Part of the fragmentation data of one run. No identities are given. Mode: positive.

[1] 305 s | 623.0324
strong (>30%): 477.9848 540.0037 558.0153 623.0319
medium (5-30%): 289.9297 331.9431 351.9502 393.9638 413.9703 415.9661 455.9821 457.9787 475.9893 541.0066
weak (<5%): 125.9647 269.9229 274.9188 287.9344 290.9142 291.9265 309.9404 311.9375 329.9461 333.9387 353.9465 373.9559 395.9579 411.9745 478.9805

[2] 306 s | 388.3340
strong (>30%): 269.2329
medium (5-30%): 130.9768 148.9866 255.2187 270.2341 388.3354
weak (<5%): 283.0623 287.0421

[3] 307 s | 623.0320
strong (>30%): 477.9852 540.0040 558.0150 623.0316
medium (5-30%): 269.9225 287.9342 289.9296 290.9156 291.9259 329.9470 331.9431 351.9509 353.9467 393.9630 413.9699 415.9656 455.9827 457.9774 475.9901 541.0074
weak (<5%): 125.9646 204.9546 309.9398 311.9351 333.9395 352.9364 373.9568 391.9677 395.9594 478.9806 559.0181

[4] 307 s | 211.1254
strong (>30%): 70.0302 98.0287 138.1013 154.0491 211.1261
medium (5-30%): 72.0093 86.0629 110.0306 111.9988 113.0055 114.0628 127.0589 137.0431 139.1066 150.0407 153.0416 155.1312 166.1010 167.1311 183.1274

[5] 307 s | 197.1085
strong (>30%): 98.0291 124.0844 154.0487 197.1082
medium (5-30%): 70.0297 72.0454 100.0460 110.0289 132.9319 137.0439 141.1138 153.0403 155.0590 169.1097 180.0829

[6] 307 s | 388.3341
strong (>30%): 269.2333
medium (5-30%): 148.9886 255.2165 270.2366
weak (<5%): 167.0002 261.0584

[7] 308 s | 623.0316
strong (>30%): 477.9844 540.0041 558.0148 623.0321
medium (5-30%): 289.9300 331.9442 351.9510 353.9466 393.9637 413.9709 415.9668 455.9824 457.9782 475.9886 541.0065
weak (<5%): 125.9640 269.9230 287.9346 290.9156 291.9245 292.9112 311.9351 329.9464 333.9381 352.9346 373.9572 391.9670 395.9602 478.9809 559.0151

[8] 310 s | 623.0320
strong (>30%): 477.9846 540.0036 558.0150 623.0314
medium (5-30%): 289.9297 331.9430 351.9504 393.9629 413.9711 415.9660 455.9825 457.9777 475.9893 541.0059
weak (<5%): 125.9641 269.9214 287.9341 290.9136 291.9259 311.9361 329.9473 333.9389 353.9462 373.9550 395.9584 478.9836

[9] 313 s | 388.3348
strong (>30%): 132.0752 283.2499
medium (5-30%): 88.0433 114.0625 133.0798 150.0877 284.2535 388.3342

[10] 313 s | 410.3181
strong (>30%): 132.0757 410.3172
medium (5-30%): 110.0285 114.0608

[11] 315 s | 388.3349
strong (>30%): 132.0757 283.2498
medium (5-30%): 114.0626 150.0868 284.2527 388.3332
weak (<5%): 70.0302 88.0438 115.0644 130.9743 133.0797

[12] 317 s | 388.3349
strong (>30%): 132.0755 283.2486
medium (5-30%): 88.0436 114.0619 225.0247 284.2540 285.2597 388.3328
weak (<5%): 133.0789 148.9888 150.0858

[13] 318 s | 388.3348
strong (>30%): 132.0752 225.0267 283.2500
medium (5-30%): 88.0415 114.0621 133.0768 150.0885 167.0330 207.0157 223.0450 226.0261 227.0115 281.0366 283.0144 284.2532 285.2539 299.0485 300.0494 301.0475 388.3359
weak (<5%): 149.0217 269.2322 284.0140 370.0815

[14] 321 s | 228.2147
strong (>30%): 228.2144
medium (5-30%): 88.0426 102.0609 181.0741
weak (<5%): 148.0615

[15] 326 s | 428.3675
strong (>30%): 309.2668
medium (5-30%): 310.2712 428.3686
weak (<5%): 95.0545 311.2725

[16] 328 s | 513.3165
strong (>30%): 341.2946 342.2986
medium (5-30%): 98.9533 154.9878 311.2834 343.2998
weak (<5%): 95.0549 109.0716 172.9996 256.2529 312.2866

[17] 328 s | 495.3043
strong (>30%): 297.2658
medium (5-30%): 154.9869 244.0677 298.2678 311.2838 341.3004

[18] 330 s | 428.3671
strong (>30%): 309.2666
medium (5-30%): 310.2712 311.2800 428.3685
weak (<5%): 95.0527

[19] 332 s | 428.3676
strong (>30%): 309.2681
medium (5-30%): 310.2697 311.2801 428.3679
weak (<5%): 148.9902

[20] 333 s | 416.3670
strong (>30%): 283.2498 297.2656
medium (5-30%): 284.2535 298.2694 416.3656

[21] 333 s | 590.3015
strong (>30%): 311.2832
medium (5-30%): 312.2852
weak (<5%): 244.0686 510.3463

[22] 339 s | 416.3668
strong (>30%): 132.0753 311.2827
medium (5-30%): 114.0621 133.0777 150.0874 251.0305 283.2490 312.2855 416.3661
weak (<5%): 88.0434 313.2907

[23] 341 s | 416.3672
strong (>30%): 132.0752 311.2831
medium (5-30%): 114.0624 133.0792 150.0883 312.2864 416.3666
weak (<5%): 88.0435

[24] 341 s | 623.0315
strong (>30%): 477.9847 540.0040 558.0151 623.0319
medium (5-30%): 289.9301 290.9139 331.9433 351.9504 393.9628 413.9703 415.9658 455.9828 457.9779 475.9893 541.0073
weak (<5%): 269.9221 287.9348 291.9270 311.9360 333.9388 353.9460 395.9597

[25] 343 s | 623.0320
strong (>30%): 477.9847 540.0035 558.0149 623.0319
medium (5-30%): 269.9226 289.9297 331.9440 351.9498 353.9471 393.9633 413.9705 415.9660 455.9832 457.9778 475.9886 541.0057
weak (<5%): 125.9643 287.9353 290.9140 329.9481 333.9395 478.9859

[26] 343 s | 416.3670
strong (>30%): 132.0752 311.2827
medium (5-30%): 114.0623 133.0790 150.0880 312.2876 416.3682
weak (<5%): 88.0427 297.2685

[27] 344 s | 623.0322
strong (>30%): 477.9850 540.0041 558.0157 623.0316
medium (5-30%): 289.9298 331.9427 351.9504 393.9631 413.9699 415.9662 455.9830 457.9794 475.9895 541.0062
weak (<5%): 125.9641 269.9220 287.9351 291.9258 309.9406 329.9485 333.9389 353.9470 373.9554 391.9662 395.9600

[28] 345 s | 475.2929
strong (>30%): 251.0305 307.0963 363.1625
medium (5-30%): 252.0376 308.1009 364.1650
weak (<5%): 253.0379 269.0401 419.2245

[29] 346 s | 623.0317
strong (>30%): 477.9855 540.0034 558.0154 623.0316
medium (5-30%): 287.9344 289.9308 331.9437 351.9503 353.9447 393.9630 413.9704 415.9657 455.9825 457.9775 475.9891 541.0062
weak (<5%): 125.9642 269.9215 290.9151 333.9399 352.9365 395.9587

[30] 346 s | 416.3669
strong (>30%): 132.0754 311.2826
medium (5-30%): 88.0428 114.0622 133.0781 150.0877 312.2864 416.3655

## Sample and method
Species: Staphylococcus sp.
Acquired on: impact HD
Setting: human skin isolate
Medium: TSB
Material: culture extract of skin isolate
Extract: SPE HLB, 100% MeOH elution
Study: Human Skin Microbiome Isolates
